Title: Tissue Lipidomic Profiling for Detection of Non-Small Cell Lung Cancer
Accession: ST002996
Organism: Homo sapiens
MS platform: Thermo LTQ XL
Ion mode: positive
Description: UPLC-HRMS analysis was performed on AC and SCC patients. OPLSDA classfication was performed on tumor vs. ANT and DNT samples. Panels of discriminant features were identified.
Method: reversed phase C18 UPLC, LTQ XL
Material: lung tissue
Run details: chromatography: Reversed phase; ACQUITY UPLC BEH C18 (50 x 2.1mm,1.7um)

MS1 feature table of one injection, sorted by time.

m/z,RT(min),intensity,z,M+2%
744.591,8.86,8.8e6,1,8
750.544,8.87,1.4e7,1,11
768.556,8.87,1.1e6,1,6
792.588,8.90,4.0e5,1,-
770.606,8.92,6.7e6,1,7
754.538,8.93,7.0e5,1,8
151.096,8.96,6.1e5,-,-
776.558,8.96,4.5e5,1,-
168.123,8.98,7.6e5,-,-
384.347,8.99,5.4e5,-,-
1076.031,9.00,6.4e5,1,23
583.576,9.00,3.4e5,1,5
538.519,9.02,1.2e7,1,5
906.608,9.02,1.7e6,1,7
862.631,9.02,7.2e5,1,9
520.508,9.02,5.2e5,1,6
1484.103,9.08,4.8e5,1,49
1458.089,9.09,6.1e5,1,48
838.557,9.11,2.4e5,1,13
734.628,9.15,5.3e5,1,-
734.462,9.15,2.4e5,1,-
1470.141,9.16,9.4e6,1,-
734.597,9.16,1.0e6,1,11
735.595,9.16,5.1e5,1,21
163.352,9.16,4.9e5,-,-
734.489,9.16,2.8e5,1,15
734.572,9.21,1.7e8,1,12
1468.136,9.21,2.2e7,1,-
163.129,9.21,1.3e6,-,-
163.240,9.21,1.2e6,-,-
814.558,9.24,9.3e5,1,13
734.658,9.24,2.5e5,1,18
166.019,9.25,5.6e5,-,-
734.517,9.25,4.4e5,-,-
734.619,9.25,3.8e5,1,19
166.131,9.28,5.5e5,-,-
734.475,9.28,2.4e5,1,-
166.020,9.31,7.1e5,-,-
1494.152,9.32,1.2e7,1,36
731.609,9.34,1.4e6,1,-
760.553,9.34,8.0e5,1,12
760.621,9.34,7.2e5,1,-
760.613,9.34,6.6e5,1,-
700.528,9.34,2.4e5,1,11
166.131,9.35,5.8e5,-,-
760.548,9.35,5.2e5,1,18
760.650,9.35,2.9e5,1,19
760.524,9.35,2.8e5,1,11
760.587,9.38,1.2e8,1,12
168.910,9.38,4.0e5,-,-
169.022,9.38,3.2e5,-,-
792.553,9.44,6.6e5,1,6
768.551,9.45,4.7e5,1,-
810.602,9.48,5.1e7,1,-
836.616,9.48,2.1e6,1,9
813.608,9.48,8.7e5,1,-
770.604,9.52,2.6e5,1,12
794.569,9.54,3.7e5,1,-
796.620,9.55,2.5e5,1,17
760.558,9.57,4.9e5,-,-
786.631,9.58,3.0e5,-,-
932.621,9.60,3.3e5,1,-
750.544,9.67,6.5e5,1,7
782.605,9.67,3.2e5,1,17
809.652,9.67,3.1e5,-,-
760.562,9.70,4.0e5,-,-
794.605,9.73,2.0e6,1,5
812.614,9.77,1.2e7,1,6
840.576,9.81,6.8e6,1,8
726.544,9.81,5.6e5,1,7
786.651,9.87,4.0e5,1,12
786.535,9.87,3.1e5,1,-
787.559,9.87,2.8e5,-,-
786.603,9.90,1.2e8,1,13
787.582,9.90,4.3e5,-,-
174.692,9.91,4.6e5,-,-
174.803,9.91,4.6e5,-,-
786.546,9.97,2.6e5,1,-
786.670,9.99,2.8e5,1,15
738.544,10.01,1.5e6,1,8
787.630,10.01,2.4e5,-,-
749.590,10.06,3.3e6,1,2
168.123,10.07,6.0e5,-,-
809.651,10.09,2.9e5,1,11
718.540,10.12,6.2e6,1,6
1486.084,10.16,6.2e5,1,48
768.556,10.17,3.5e7,1,12
820.620,10.19,9.8e5,1,-
168.123,10.19,6.7e5,-,-
684.203,10.20,1.5e6,1,23
794.569,10.23,1.5e6,1,9
796.622,10.25,6.3e6,1,9
882.608,10.29,4.4e6,1,8
744.556,10.30,6.5e6,1,7
822.637,10.30,2.6e6,1,8
733.622,10.38,8.2e5,1,6
168.123,10.38,7.6e5,-,-
786.578,10.39,2.5e5,-,-
718.576,10.43,1.8e7,1,10
151.096,10.43,5.8e5,-,-
816.573,10.43,3.7e5,1,-
790.561,10.51,1.6e7,1,11
836.617,10.51,1.9e6,1,2
794.606,10.55,7.1e6,1,-
744.591,10.55,5.3e6,1,7
776.561,10.55,2.9e6,1,-
812.618,10.62,3.7e7,1,14
748.587,10.62,1.3e7,1,10
752.560,10.64,1.1e7,1,10
1496.104,10.68,3.3e5,1,42
744.557,10.73,1.2e7,1,10
1488.098,10.73,2.4e5,1,45
151.096,10.75,5.7e5,-,-
774.602,10.77,1.1e7,1,10
838.632,10.77,2.3e6,1,8
778.575,10.77,1.6e6,1,7
634.541,10.81,1.3e6,1,5
816.573,10.81,5.0e5,1,-
824.615,10.81,4.8e5,1,12
151.096,10.83,5.6e5,-,-
720.592,10.89,2.5e7,1,10
151.096,10.89,5.9e5,-,-
746.583,10.89,2.5e5,1,-
1466.186,10.90,3.1e5,1,37
723.599,10.90,2.3e5,1,-
746.607,10.92,3.2e7,1,11
660.556,10.96,6.8e5,1,6
822.638,10.97,3.9e6,1,8
796.623,11.08,2.2e7,1,13
151.096,11.08,6.7e5,-,-
754.574,11.08,5.7e5,1,8
772.623,11.12,3.2e6,1,-
770.606,11.12,8.9e5,1,-
151.096,11.21,6.5e5,-,-
168.123,11.24,8.0e5,-,-
794.572,11.27,1.1e6,1,-
848.654,11.28,2.7e6,1,10
151.096,11.28,6.9e5,-,-
800.616,11.36,8.1e5,1,-
770.571,11.37,4.1e6,1,8
864.646,11.40,3.1e5,-,-
838.634,11.45,2.0e7,1,15
752.561,11.46,2.9e7,1,12
778.575,11.48,3.2e6,1,8
1454.095,11.49,5.4e5,1,36
702.544,11.51,4.5e6,1,7
151.096,11.53,6.0e5,-,-
610.541,11.56,3.4e6,1,5
762.600,11.58,4.7e5,1,-
732.554,11.58,3.2e5,1,-
772.622,11.62,4.4e6,1,9
168.123,11.64,7.5e5,-,-
729.563,11.64,3.9e5,1,3
168.123,11.67,8.2e5,-,-
636.557,11.68,2.5e6,1,4
804.589,11.70,2.7e5,1,10
168.123,11.71,8.2e5,-,-
384.347,11.73,1.1e6,1,-
151.096,11.74,6.7e5,-,-
429.405,11.79,3.9e5,1,-
734.606,11.80,3.1e5,-,-
151.096,11.85,7.0e5,-,-
102.127,11.85,2.8e5,1,-
824.652,11.88,2.6e5,1,8
785.655,11.93,2.2e6,1,-
168.123,11.93,7.9e5,-,-
755.579,11.93,4.0e5,1,-
566.551,11.96,7.1e5,1,4
728.560,12.03,1.6e6,1,5
151.096,12.07,5.8e5,-,-
784.582,12.07,2.4e5,1,6
762.603,12.09,5.1e7,1,12
762.636,12.12,3.1e5,1,14
762.566,12.12,2.4e5,1,20
762.581,12.13,3.1e5,-,-
864.646,12.15,3.7e5,1,15
759.640,12.19,3.9e6,1,6
796.586,12.25,6.4e6,1,7
788.619,12.26,7.3e7,1,13
811.669,12.35,1.5e7,1,-
788.587,12.35,3.7e5,1,-
810.597,12.35,3.0e5,1,15
788.644,12.38,5.1e5,1,14
813.675,12.40,1.8e6,-,-
151.096,12.42,5.9e5,-,-
734.606,12.44,2.6e5,1,-
168.123,12.45,7.1e5,-,-
798.635,12.47,4.0e5,1,-
785.656,12.50,2.8e6,1,6
151.096,12.54,6.5e5,-,-
1263.830,12.57,4.6e5,1,23
814.633,12.59,6.2e6,1,11
778.576,12.62,3.7e5,1,7
824.651,12.68,2.4e5,1,13
840.647,12.71,5.0e5,-,-
822.637,12.77,5.5e5,1,-
102.127,12.77,2.8e5,1,-
754.576,12.78,8.1e5,1,5
151.096,12.85,6.8e5,-,-
168.123,12.88,8.2e5,-,-
